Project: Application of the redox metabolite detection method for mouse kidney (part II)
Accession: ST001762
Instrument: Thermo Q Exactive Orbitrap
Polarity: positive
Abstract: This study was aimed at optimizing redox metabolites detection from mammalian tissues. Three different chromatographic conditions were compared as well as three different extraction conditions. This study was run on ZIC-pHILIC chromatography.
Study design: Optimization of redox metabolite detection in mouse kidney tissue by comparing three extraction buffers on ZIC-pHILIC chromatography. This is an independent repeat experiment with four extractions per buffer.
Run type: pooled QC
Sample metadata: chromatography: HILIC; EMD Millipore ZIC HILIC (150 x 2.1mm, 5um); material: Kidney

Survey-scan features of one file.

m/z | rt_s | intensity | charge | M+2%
172.133 | 478 | 2.7e5 | - | -
737.987 | 478 | 2.4e5 | - | -
383.094 | 478 | 2.4e5 | - | -
243.109 | 478 | 1.7e5 | - | -
244.129 | 479 | 8.6e5 | - | -
289.139 | 479 | 8.0e5 | - | -
246.144 | 479 | 7.3e5 | - | -
362.969 | 479 | 6.8e5 | - | -
810.132 | 479 | 6.6e5 | - | -
314.170 | 479 | 4.8e5 | - | -
332.170 | 479 | 4.8e5 | - | -
102.091 | 479 | 4.1e5 | - | -
418.156 | 479 | 3.9e5 | - | -
161.130 | 479 | 3.6e5 | - | -
219.174 | 479 | 3.5e5 | - | -
272.999 | 479 | 3.0e5 | - | -
231.134 | 479 | 3.0e5 | - | -
379.238 | 479 | 2.9e5 | - | -
103.039 | 479 | 2.7e5 | - | -
407.110 | 479 | 2.5e5 | - | -
376.197 | 479 | 2.2e5 | - | -
161.887 | 481 | 3.4e5 | - | -
162.338 | 481 | 2.3e5 | - | -
304.248 | 481 | 1.5e5 | - | -
434.335 | 481 | 1.5e5 | - | -
134.027 | 481 | 1.1e5 | - | -
112.076 | 482 | 3.8e5 | - | -
120.011 | 482 | 1.7e5 | - | -
681.969 | 482 | 1.6e5 | - | -
160.127 | 484 | 8.4e5 | - | -
658.986 | 484 | 6.0e5 | 1 | -
303.118 | 485 | 4.8e5 | - | -
203.103 | 485 | 4.0e5 | - | -
195.123 | 485 | 2.0e5 | - | -
409.182 | 485 | 1.5e5 | - | -
70.776 | 485 | 1.3e5 | - | -
70.777 | 485 | 1.3e5 | - | -
317.171 | 485 | 1.3e5 | - | -
370.172 | 487 | 8.7e5 | - | -
334.139 | 487 | 5.4e5 | 1 | -
229.957 | 487 | 3.9e5 | - | -
295.165 | 487 | 2.3e5 | - | -
364.063 | 487 | 2.3e5 | - | -
334.161 | 487 | 2.0e5 | - | -
270.108 | 487 | 1.9e5 | - | -
294.108 | 487 | 1.9e5 | - | -
313.143 | 487 | 1.7e5 | - | -
695.027 | 487 | 1.6e5 | - | -
365.143 | 488 | 8.2e5 | 1 | -
680.967 | 488 | 5.5e5 | - | -
274.187 | 488 | 5.0e5 | - | -
323.012 | 488 | 4.7e5 | - | -
136.062 | 488 | 2.9e5 | - | -
339.264 | 488 | 2.4e5 | - | -
289.150 | 488 | 2.2e5 | - | -
359.203 | 488 | 1.8e5 | - | -
302.087 | 488 | 1.8e5 | - | -
397.979 | 488 | 1.8e5 | - | -
219.195 | 488 | 1.8e5 | - | -
285.013 | 488 | 1.8e5 | - | -
609.019 | 488 | 1.6e5 | - | -
237.196 | 488 | 1.6e5 | - | -
682.964 | 488 | 1.5e5 | - | -
381.117 | 488 | 1.5e5 | - | -
226.180 | 488 | 1.3e5 | - | -
190.035 | 488 | 1.3e5 | - | -
189.123 | 488 | 1.3e5 | - | -
173.056 | 488 | 1.3e5 | - | -
302.135 | 488 | 1.2e5 | - | -
407.269 | 488 | 1.0e5 | - | -
172.169 | 488 | 9.8e4 | - | -
79.750 | 488 | 8.1e4 | - | -
460.048 | 490 | 5.2e5 | - | -
314.207 | 490 | 4.9e5 | - | -
318.166 | 490 | 3.9e5 | - | -
344.090 | 490 | 3.0e5 | - | -
204.098 | 490 | 2.2e5 | - | -
292.115 | 490 | 2.0e5 | - | -
792.590 | 490 | 1.9e5 | - | -
208.045 | 490 | 1.9e5 | - | -
152.128 | 490 | 1.8e5 | - | -
120.011 | 490 | 1.7e5 | - | -
127.050 | 490 | 1.7e5 | - | -
415.952 | 490 | 1.2e5 | - | -
447.347 | 490 | 1.2e5 | - | -
207.159 | 490 | 1.1e5 | - | -
464.374 | 490 | 1.1e5 | - | -
160.061 | 490 | 1.1e5 | - | -
128.107 | 490 | 9.5e4 | - | -
166.071 | 490 | 7.6e4 | - | -
334.186 | 491 | 7.5e5 | 1 | -
388.154 | 491 | 4.3e5 | - | -
277.175 | 491 | 3.0e5 | - | -
131.081 | 491 | 2.3e5 | - | -
410.136 | 491 | 1.7e5 | - | -
181.008 | 491 | 1.4e5 | - | -
132.077 | 491 | 1.3e5 | - | -
364.198 | 491 | 1.3e5 | - | -
305.171 | 491 | 1.2e5 | - | -
517.429 | 491 | 1.2e5 | - | -
132.102 | 491 | 1.1e5 | - | -
333.334 | 491 | 7.8e4 | - | -
113.060 | 491 | 7.6e4 | - | -
489.398 | 491 | 7.4e4 | - | -
246.134 | 491 | 7.2e4 | - | -
813.684 | 491 | 7.1e4 | - | -
226.080 | 491 | 6.7e4 | - | -
203.139 | 492 | 7.5e5 | - | -
245.113 | 492 | 3.3e5 | - | -
252.053 | 492 | 3.0e5 | - | -
284.124 | 492 | 2.7e5 | - | -
260.124 | 492 | 2.7e5 | - | -
276.155 | 492 | 2.1e5 | - | -
274.110 | 492 | 1.4e5 | - | -
360.362 | 492 | 1.4e5 | - | -
130.086 | 492 | 1.0e5 | - | -
240.142 | 492 | 7.9e4 | - | -
135.080 | 492 | 7.4e4 | - | -
240.036 | 492 | 7.3e4 | - | -
291.021 | 492 | 6.8e4 | - | -
350.138 | 494 | 5.3e5 | - | -
168.077 | 494 | 1.9e5 | - | -
544.458 | 494 | 1.9e5 | - | -
388.173 | 494 | 1.8e5 | - | -
225.072 | 494 | 1.7e5 | - | -
521.013 | 494 | 1.7e5 | - | -
347.181 | 494 | 1.4e5 | - | -
553.262 | 494 | 1.4e5 | - | -
235.169 | 494 | 1.3e5 | - | -
320.181 | 494 | 1.2e5 | - | -
349.090 | 494 | 9.1e4 | - | -
341.145 | 494 | 7.9e4 | - | -
115.123 | 494 | 7.4e4 | - | -
293.098 | 494 | 6.7e4 | - | -
227.114 | 495 | 8.2e5 | 1 | -
596.077 | 495 | 7.3e5 | 1 | -
343.107 | 495 | 5.8e5 | - | -
275.123 | 495 | 5.5e5 | 1 | -
246.181 | 495 | 4.3e5 | - | -
386.167 | 495 | 2.2e5 | - | -
156.029 | 495 | 1.3e5 | - | -
139.112 | 495 | 9.0e4 | - | -
300.155 | 495 | 7.3e4 | - | -
203.015 | 495 | 6.5e4 | - | -
234.108 | 497 | 1.6e5 | - | -
327.166 | 497 | 1.4e5 | - | -
618.058 | 497 | 1.0e5 | - | -
300.165 | 497 | 9.8e4 | - | -
274.035 | 497 | 7.3e4 | - | -
257.113 | 497 | 7.0e4 | - | -
255.108 | 497 | 6.9e4 | - | -
396.120 | 498 | 4.5e5 | - | -
222.998 | 498 | 1.3e5 | - | -
327.116 | 498 | 1.1e5 | - | -
353.121 | 498 | 1.0e5 | - | -
297.105 | 498 | 1.0e5 | - | -
325.016 | 498 | 9.9e4 | - | -
325.143 | 498 | 9.1e4 | - | -
350.192 | 498 | 7.1e4 | - | -
291.155 | 500 | 9.1e5 | 1 | -
374.138 | 500 | 8.0e5 | 1 | -
361.172 | 500 | 4.6e5 | 1 | -
201.016 | 500 | 4.4e5 | - | -
332.118 | 500 | 2.4e5 | - | -
305.134 | 500 | 2.1e5 | - | -
387.019 | 500 | 1.7e5 | - | -
332.075 | 500 | 1.4e5 | - | -
499.107 | 500 | 1.0e5 | - | -
204.123 | 500 | 9.9e4 | - | -
364.187 | 500 | 9.3e4 | - | -
412.094 | 500 | 8.2e4 | - | -
147.076 | 500 | 8.0e4 | - | -
263.160 | 500 | 7.9e4 | - | -
372.066 | 500 | 6.8e4 | - | -
175.043 | 500 | 6.7e4 | - | -
172.097 | 500 | 6.6e4 | - | -
236.014 | 501 | 4.1e5 | - | -
395.133 | 501 | 3.2e5 | - | -
100.076 | 501 | 2.9e5 | - | -
277.089 | 501 | 2.8e5 | - | -
304.086 | 501 | 2.6e5 | - | -
312.116 | 501 | 2.1e5 | - | -
384.150 | 501 | 2.1e5 | - | -
313.151 | 501 | 1.9e5 | - | -
129.055 | 501 | 1.9e5 | - | -
228.144 | 501 | 1.7e5 | - | -
270.119 | 501 | 1.6e5 | - | -
87.044 | 501 | 1.5e5 | - | -
228.054 | 501 | 1.5e5 | - | -
200.113 | 501 | 1.3e5 | - | -
147.065 | 501 | 1.2e5 | - | -
394.137 | 501 | 9.0e4 | - | -
149.117 | 501 | 8.3e4 | - | -
209.153 | 501 | 8.1e4 | - | -
226.109 | 501 | 7.7e4 | - | -
250.092 | 501 | 7.7e4 | - | -
357.213 | 501 | 7.6e4 | - | -
236.113 | 501 | 7.4e4 | - | -
141.091 | 501 | 7.4e4 | - | -
193.143 | 501 | 7.4e4 | - | -
